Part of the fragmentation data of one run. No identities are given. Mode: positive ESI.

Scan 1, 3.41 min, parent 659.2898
high: m/z 425.3250, 540.4224, 600.4449, 623.2955, 652.3515
mid: m/z 271.1155, 358.3707, 385.3323, 415.2486, 453.3629, 475.3036, 492.3864, 523.3949, 540.3425, 540.4535, 600.4070, 600.4826, 623.3766, 623.4291, 652.2819, 652.4375, 652.4926

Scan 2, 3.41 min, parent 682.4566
high: m/z 659.2864
mid: m/z 425.3255, 600.4791, 623.3043, 652.3527, 682.4560
low: m/z 59.0633, 271.1188, 385.3351, 540.4195, 600.4495, 623.4108, 659.4868, 665.3517

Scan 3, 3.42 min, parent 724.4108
high: m/z 623.2971, 659.3002, 682.4523
mid: m/z 88.1128, 385.3319, 425.3276, 540.4273, 600.4587, 652.3501, 665.3517, 682.3737
low: m/z 523.4075, 531.2657, 600.4319, 623.4498, 637.3486, 659.5242, 682.3323, 682.5135

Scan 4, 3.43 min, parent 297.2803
high: m/z 149.0216, 150.0266
mid: m/z 59.0578, 59.0658, 121.0256, 122.0292, 126.0642, 127.0829, 205.0869, 206.0904, 279.2751, 280.1610, 297.2803
low: m/z 57.0699, 123.1187, 143.1132, 280.1793

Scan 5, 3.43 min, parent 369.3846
high: m/z 149.0229, 150.0249, 324.3262, 369.3884
mid: m/z 122.0281, 206.0932, 280.1655, 297.2466, 297.2796
low: m/z 59.0596, 71.0866, 89.1098, 102.0911, 143.0853, 149.1319, 150.0453, 191.0697, 203.1756, 205.0870, 261.2488, 279.2457, 297.1920

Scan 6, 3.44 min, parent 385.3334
high: m/z 324.3251, 369.3815, 385.3365
mid: m/z 59.0638, 149.0231, 150.0240, 195.1170, 205.0807, 251.0458, 280.1651, 369.2362, 369.3163, 380.1989, 380.2755
low: m/z 206.0874, 251.0525, 297.1252, 345.2123, 368.2769, 369.1577, 369.1895, 380.3470

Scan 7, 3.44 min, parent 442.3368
high: m/z 147.0662, 259.1906, 324.3300, 369.3812, 371.3170, 385.3308
mid: m/z 59.0523, 88.1105, 129.0586, 175.1311, 241.1774, 241.2005, 368.2589, 371.2297, 380.2663, 385.2030, 385.2663, 385.3621, 388.2916, 388.3511, 425.3096
low: m/z 327.2860

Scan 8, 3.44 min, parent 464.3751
high: m/z 74.0981, 259.1945, 324.3275, 369.3852, 371.3124, 385.3295
mid: m/z 147.0621, 175.1294, 233.1700, 385.2241, 385.2935, 388.2741, 388.3459, 407.2558, 425.2809, 425.3070, 425.3355, 442.2963, 442.3273, 442.3593, 442.4318, 464.3761

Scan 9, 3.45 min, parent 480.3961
high: m/z 371.3173, 478.3849
mid: m/z 88.1115, 89.1143, 324.3254, 369.3840, 385.2845, 425.3144, 442.3276, 463.4015, 464.3781, 478.3143, 478.3437
low: m/z 168.0034, 259.1916, 380.2773, 385.2366, 385.3249, 385.3415, 388.2605, 388.3472, 425.3513

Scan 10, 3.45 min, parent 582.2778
high: m/z 371.3150, 478.3904, 480.3418, 509.1874, 565.2501, 582.2848
mid: m/z 171.0248, 215.1365, 223.0520, 425.3145, 442.3305, 451.3130, 453.1201, 463.3940, 478.3118, 480.2638, 480.4016, 480.4236, 497.3996, 514.2753, 514.3560, 514.4054

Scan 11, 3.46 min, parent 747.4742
high: m/z 301.1414, 413.2658, 565.2468
mid: m/z 478.3801, 509.1831, 562.2501, 569.3878, 586.4218, 618.3192, 691.4170, 747.4645
low: m/z 478.3998, 506.1953, 582.2977, 674.3710, 674.3997, 691.4529, 730.4310

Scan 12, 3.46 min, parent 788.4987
high: m/z 301.1424, 413.2659, 565.2468, 618.3174, 691.4216, 788.4947
mid: m/z 478.3942, 506.1894, 509.1768, 562.2344, 569.3690, 586.4211, 674.3732, 747.4586, 747.5227, 747.5552
low: m/z 478.3772, 562.2637, 582.2811, 674.3989, 691.3828, 730.4333

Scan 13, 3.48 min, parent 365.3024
high: m/z 149.0234, 205.0878, 365.3042
mid: m/z 313.1404, 313.1550, 313.1727, 313.2783
low: m/z 59.0622, 143.0843, 296.2117, 313.2161, 313.2531, 320.2892

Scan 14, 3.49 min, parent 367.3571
high: m/z 88.1132, 89.1165, 149.0230, 365.3051
mid: m/z 205.0895, 313.1492, 365.1228, 365.1404, 365.2585, 365.2776, 365.3531
low: m/z 151.0957, 195.0981, 280.1048, 313.1348, 313.1683, 313.2628, 322.3073, 322.3289, 365.1896, 365.2124

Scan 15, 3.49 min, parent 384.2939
high: m/z 365.2981, 367.2715, 367.3614
mid: m/z 59.0514, 149.0233, 175.1315, 205.0859, 302.1436, 313.1530, 322.3164, 365.1365, 365.2357, 365.3504, 367.2147, 367.3176, 384.2904
low: m/z 59.0606, 117.0934, 137.1324, 280.0939, 309.2423, 367.1741

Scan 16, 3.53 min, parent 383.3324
high: m/z 109.1006, 149.0229, 301.1402, 366.2664, 383.3341
mid: m/z 67.0555, 127.1102, 279.0912, 337.2064, 337.2762, 365.3319
low: m/z 59.0632, 121.1041, 157.0989, 167.0325, 279.1596, 337.1342, 337.2918, 337.3447, 366.2183, 366.3386, 366.3593

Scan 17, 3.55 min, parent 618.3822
high: m/z 413.2670, 512.4166
mid: m/z 88.1121, 301.1393, 327.2009, 391.2854, 429.2404, 512.3333, 512.3564, 512.4714
low: m/z 359.2994, 429.3549, 441.3336, 441.3948, 453.3617, 458.2868, 458.3394, 458.3716, 463.3811, 477.4288, 495.3867, 512.2914

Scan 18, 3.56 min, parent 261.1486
high: m/z 59.0642, 98.9755, 116.9877, 139.9997, 158.0117, 177.0449, 178.0499, 195.0164, 196.0158
mid: m/z 57.0728, 99.9796, 132.0859, 140.9956, 159.0148, 174.1145, 176.1064, 177.0123, 177.0594, 178.0061, 196.0222, 201.0732, 261.1499

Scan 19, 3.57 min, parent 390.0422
high: m/z 261.1165
mid: m/z 59.0596, 133.0606, 149.0217, 158.0120, 167.0318, 177.0047, 177.0408, 178.0490, 195.0199, 195.0556, 196.0265, 202.1845, 223.2056, 261.0898, 261.1978, 261.2391, 355.2896, 355.3606, 372.3148, 373.2750, 373.3315

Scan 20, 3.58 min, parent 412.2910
high: m/z 261.1190, 390.2533, 395.2682, 395.3738, 412.2929
mid: m/z 59.0506, 59.0618, 87.0477, 117.0900, 149.0210, 175.1329, 203.1278, 223.2044, 233.1758, 279.1781, 367.2719, 373.3233, 377.3330, 390.2867, 390.3164, 390.3517, 395.3463

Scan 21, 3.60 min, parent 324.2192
high: m/z 59.0507, 84.0780, 115.0742, 149.0231, 205.0925, 242.2395, 271.1923, 289.1944, 307.2274
mid: m/z 57.0361, 59.0579, 97.0676, 127.0491, 127.0921, 131.0736, 139.0121, 151.0887, 173.1181, 193.1507, 223.1284, 289.2132, 307.2097

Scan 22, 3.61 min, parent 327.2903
high: m/z 149.0214, 233.0389, 310.2313, 324.2050, 324.2435, 324.3280, 327.2928
mid: m/z 59.0517, 98.9831, 152.0619, 173.1193, 174.9929, 241.1252, 242.2511, 251.0009, 279.1785, 289.1959, 289.2128, 307.1799, 307.2166, 309.2971, 310.3162

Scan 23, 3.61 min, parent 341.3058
high: m/z 324.3255, 327.0777, 327.2710, 341.3040
mid: m/z 152.0608, 171.0803, 174.9906, 233.0349, 242.2490, 247.0577, 251.0437, 289.2035, 307.2107, 309.2787, 310.2379, 324.1567, 324.1947, 324.2187, 324.2422, 324.2605, 327.0118, 327.1816

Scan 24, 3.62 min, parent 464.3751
high: m/z 423.3428, 447.2875
mid: m/z 74.0977, 341.0941, 341.3046, 464.3764
low: m/z 165.0889, 181.0249, 327.0801

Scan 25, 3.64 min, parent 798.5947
high: m/z 149.0227, 391.2831, 478.3888
mid: m/z 167.0326, 279.1576, 423.3440, 447.2881
low: m/z 464.3026, 464.3721

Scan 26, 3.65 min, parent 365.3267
high: m/z 298.3109, 312.3247
mid: m/z 256.2605, 341.3060, 359.2062, 359.3193, 359.3712, 365.3244
low: m/z 267.2654, 339.3355, 342.0868, 356.2226, 356.2981, 359.2357, 359.3860

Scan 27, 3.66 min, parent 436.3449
high: m/z 341.3066, 381.2953
mid: m/z 149.0214, 267.2697, 298.3076, 359.3159, 376.3388, 397.2787
low: m/z 312.3293, 365.3212, 397.3260, 419.3601, 436.3469

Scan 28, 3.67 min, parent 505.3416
high: m/z 59.0626, 341.3074, 381.2961
mid: m/z 149.0242, 298.3122, 359.3170, 363.1731, 365.3267, 376.3395, 381.3281, 397.2777, 419.2288, 436.3371, 436.3592, 475.2944, 492.3781, 492.3960, 492.4166
low: m/z 133.0710, 391.2769, 436.2417, 492.3026

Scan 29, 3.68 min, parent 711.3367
high: m/z 597.2173, 653.2826, 711.3329
mid: m/z 59.0627, 541.1567, 670.3082
low: m/z 381.2979, 409.0623, 523.4115, 540.4295

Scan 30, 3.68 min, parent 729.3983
high: m/z 597.2212, 653.2802, 711.3367
mid: m/z 541.1617, 670.3130
low: m/z 329.0922, 381.3002, 409.0605, 523.3929

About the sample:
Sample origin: Mus musculus
Sample: time: 1 year old; material: retinal tissue; genotype: Abca1/Abcg1 double knockout, cone specific
Data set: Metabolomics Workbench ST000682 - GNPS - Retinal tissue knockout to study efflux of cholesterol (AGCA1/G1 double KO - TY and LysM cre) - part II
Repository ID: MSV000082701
